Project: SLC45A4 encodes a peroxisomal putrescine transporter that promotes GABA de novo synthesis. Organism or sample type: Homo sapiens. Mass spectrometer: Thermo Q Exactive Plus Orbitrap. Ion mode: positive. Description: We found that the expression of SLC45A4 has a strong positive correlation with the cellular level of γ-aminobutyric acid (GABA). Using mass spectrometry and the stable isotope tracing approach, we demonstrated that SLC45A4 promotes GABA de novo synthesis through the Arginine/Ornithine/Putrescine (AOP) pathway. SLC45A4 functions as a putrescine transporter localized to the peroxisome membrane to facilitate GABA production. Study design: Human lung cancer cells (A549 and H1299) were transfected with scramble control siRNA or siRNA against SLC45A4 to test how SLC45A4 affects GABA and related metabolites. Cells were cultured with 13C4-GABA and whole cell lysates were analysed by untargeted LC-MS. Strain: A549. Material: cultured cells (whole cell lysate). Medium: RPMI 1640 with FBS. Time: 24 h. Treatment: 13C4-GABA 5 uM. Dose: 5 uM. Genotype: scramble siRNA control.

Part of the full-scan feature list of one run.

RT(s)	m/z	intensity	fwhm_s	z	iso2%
79	748.525	7.9e5	5	1	-
79	833.586	4.3e5	6	-	-
79	742.534	4.1e5	5	-	-
79	232.169	3.7e5	6	-	-
79	790.534	3.1e5	5	1	-
79	792.550	3.0e5	5	1	-
79	790.612	3.0e5	7	1	-
79	784.582	4.4e6	5	1	-
79	724.526	3.5e6	5	1	14
79	772.582	1.4e6	5	1	-
79	716.557	7.7e5	5	1	-
79	814.630	4.3e5	6	1	-
79	796.580	3.6e5	5	1	-
79	722.510	3.2e5	5	1	-
80	758.568	1.4e7	5	1	-
80	786.598	1.1e7	5	1	28
80	730.537	3.7e6	5	1	-
80	756.552	2.0e6	5	1	-
80	807.571	9.1e5	6	-	-
80	740.520	7.9e5	5	1	-
80	770.602	6.7e5	5	1	-
80	742.572	5.4e5	5	1	-
80	767.574	5.3e5	5	-	-
80	775.602	4.5e5	5	1	-
80	690.541	4.2e5	5	-	-
80	772.618	4.1e5	5	1	-
80	760.583	3.6e7	5	1	12
80	732.552	2.6e7	5	1	24
80	746.567	3.2e6	5	1	14
80	768.550	2.8e6	5	-	-
80	754.534	2.1e6	6	1	-
80	744.552	1.9e6	5	1	-
80	746.603	1.9e6	5	1	10
80	718.536	1.5e6	4	-	-
80	752.556	9.4e5	5	1	17
80	720.587	7.7e5	4	1	-
80	728.519	7.4e5	5	-	-
80	751.545	6.2e5	5	-	-
80	692.521	3.5e5	4	1	-
80	702.541	3.3e5	4	1	-
80	752.518	3.0e5	6	1	-
80	706.537	7.3e6	5	1	-
80	718.572	1.7e6	5	1	-
80	744.588	1.5e6	5	1	-
81	704.521	3.3e6	4	1	-
81	678.506	1.2e6	4	-	-
81	720.551	9.0e5	4	1	13
81	774.598	8.6e5	5	-	-
81	716.521	6.6e5	4	1	-
81	692.557	4.9e5	5	1	12
81	719.540	6.2e5	4	-	-
81	729.523	3.4e5	6	-	-
81	708.543	7.5e5	4	-	-
81	818.636	3.9e5	8	-	-
81	690.505	3.2e5	4	-	-
82	679.509	4.5e5	4	1	-
82	327.349	3.1e6	5	2	-
82	300.289	3.1e5	4	1	-
82	703.573	3.4e6	4	1	16
82	701.558	4.1e5	4	1	-
83	199.039	7.5e5	17	-	-
83	725.555	3.9e5	5	1	16
85	280.953	3.6e5	20	-	-
85	215.125	5.0e5	7	1	-
85	339.017	7.9e5	17	1	-
85	168.154	4.1e5	4	2	-
87	166.667	2.0e6	14	2	-
87	158.012	1.4e6	29	-	-
87	166.051	6.3e5	26	-	-
87	141.005	5.4e5	23	1	-
87	426.987	4.6e5	14	-	-
87	222.004	9.0e6	18	1	-
87	262.981	6.2e6	17	1	-
87	344.984	1.6e6	14	-	-
87	338.967	1.6e6	16	1	-
87	122.081	4.1e5	17	-	-
87	203.223	2.4e6	11	-	-
87	420.970	1.1e6	15	1	-
87	198.989	6.4e5	19	-	-
87	114.128	4.9e5	15	-	-
87	115.117	4.4e5	15	-	-
87	206.077	3.2e5	25	-	-
88	174.149	5.3e5	14	-	-
88	129.139	4.5e5	13	-	-
88	302.973	4.0e5	20	-	-
88	502.973	4.0e5	14	-	-
88	100.112	9.8e5	20	1	-
88	379.993	6.4e5	17	-	-
89	247.003	9.6e5	18	-	-
89	217.104	6.2e5	10	1	-
89	146.165	7.6e6	13	1	-
89	180.978	5.3e6	17	-	-
89	98.976	1.0e6	21	-	-
89	173.078	8.9e5	12	-	-
89	206.027	8.6e5	20	-	-
89	187.191	5.1e5	14	-	-
89	297.990	1.5e6	17	-	-
89	329.006	3.2e5	18	1	-
90	218.033	7.4e5	22	-	-
90	124.024	4.5e5	24	-	-
90	165.051	5.6e6	27	1	15
90	241.049	4.7e6	19	-	-
90	158.996	5.9e5	16	-	-
91	200.023	9.4e6	18	1	-
91	322.989	3.2e5	16	-	-
91	184.045	1.0e6	17	-	-
91	175.001	4.5e5	19	-	-
93	225.071	7.1e5	18	1	16
93	260.044	5.2e5	13	1	-
93	242.052	4.4e5	19	-	-
93	188.175	3.6e5	16	1	-
95	144.982	1.2e6	37	1	43
104	571.931	3.1e5	16	1	-
110	554.904	4.0e5	17	1	-
122	163.075	6.8e5	26	-	-
122	239.127	6.4e5	96	1	-
122	228.195	3.4e5	23	-	-
123	107.967	4.6e5	9	-	-
123	184.003	3.2e5	11	-	-
123	360.180	7.0e5	21	1	-
123	238.201	5.3e5	8	1	-
123	322.185	4.1e5	12	-	-
123	215.125	3.3e5	15	-	-
124	114.091	3.8e6	32	1	-
124	406.279	1.9e6	12	1	4
124	204.995	1.2e6	33	1	57
124	193.143	7.6e5	13	1	-
124	388.211	4.8e5	14	1	-
124	343.153	3.9e5	90	1	-
124	294.154	3.5e5	87	1	-
124	288.289	3.4e5	5	1	-
124	431.383	3.3e5	9	1	-
124	361.221	1.5e6	83	1	3
124	251.185	6.9e5	17	1	-
124	277.128	5.3e5	32	-	-
124	208.990	4.5e5	32	-	-
124	378.248	2.3e6	29	1	3
125	716.686	5.1e5	5	-	-
126	332.330	4.2e5	4	1	-
126	219.174	3.9e5	4	-	-
126	123.055	9.1e5	5	-	-
126	522.355	3.6e5	4	1	-
126	758.567	9.0e6	4	1	-
126	706.537	5.6e6	4	1	10
126	784.582	2.6e6	4	1	-
126	730.537	2.3e6	4	1	-
126	704.522	2.1e6	4	1	-
126	724.526	2.0e6	5	1	14
126	701.558	1.2e6	4	1	-
126	768.587	1.0e6	4	1	-
126	713.711	9.7e5	5	1	14
126	496.339	9.6e5	4	1	-
126	313.333	9.4e5	3	2	-
126	772.582	8.8e5	4	1	-
126	766.536	8.3e5	5	1	-
126	774.598	8.1e5	4	1	-
126	675.542	7.7e5	4	1	10
126	130.159	7.6e5	4	1	-
126	750.541	7.2e5	5	1	-
126	720.587	7.0e5	4	1	11
126	342.354	6.9e5	4	2	-
126	754.534	6.7e5	6	1	-
126	304.299	6.3e5	4	1	-
126	200.200	6.0e5	4	1	-
126	752.556	5.8e5	5	1	18
126	794.603	5.6e5	4	1	-
126	766.572	5.1e5	4	-	-
126	836.613	4.6e5	5	1	-
126	740.520	4.5e5	5	-	-
126	692.557	4.4e5	4	1	-
126	138.091	4.3e5	4	-	-
126	792.587	3.7e5	5	1	-
126	742.572	3.2e5	4	1	-
127	760.583	2.8e7	4	1	13
127	327.349	2.4e7	4	2	-
127	732.552	1.7e7	4	1	-
127	703.573	1.2e7	4	1	13
127	786.598	7.9e6	4	1	-
127	782.567	3.6e6	5	1	-
127	808.582	2.0e6	5	1	-
127	746.603	1.9e6	4	1	11
127	810.598	1.6e6	4	1	-
127	768.551	1.6e6	5	1	22
127	718.572	1.4e6	4	1	-
127	744.552	1.3e6	4	1	-
127	195.122	1.2e6	8	-	-
127	744.588	1.2e6	4	1	-
127	718.536	1.0e6	5	1	-
127	756.552	9.8e5	5	1	-
127	678.505	8.5e5	4	1	15
127	806.567	7.3e5	5	1	-
127	344.329	6.9e5	4	2	-
127	716.557	5.6e5	4	1	-
127	689.558	4.9e5	4	-	-
127	770.602	4.9e5	4	1	-
127	834.598	4.5e5	4	1	-
127	530.287	4.4e5	4	-	-
127	716.521	4.0e5	5	1	-
127	320.341	3.9e5	3	2	-
127	813.681	3.7e5	4	1	18
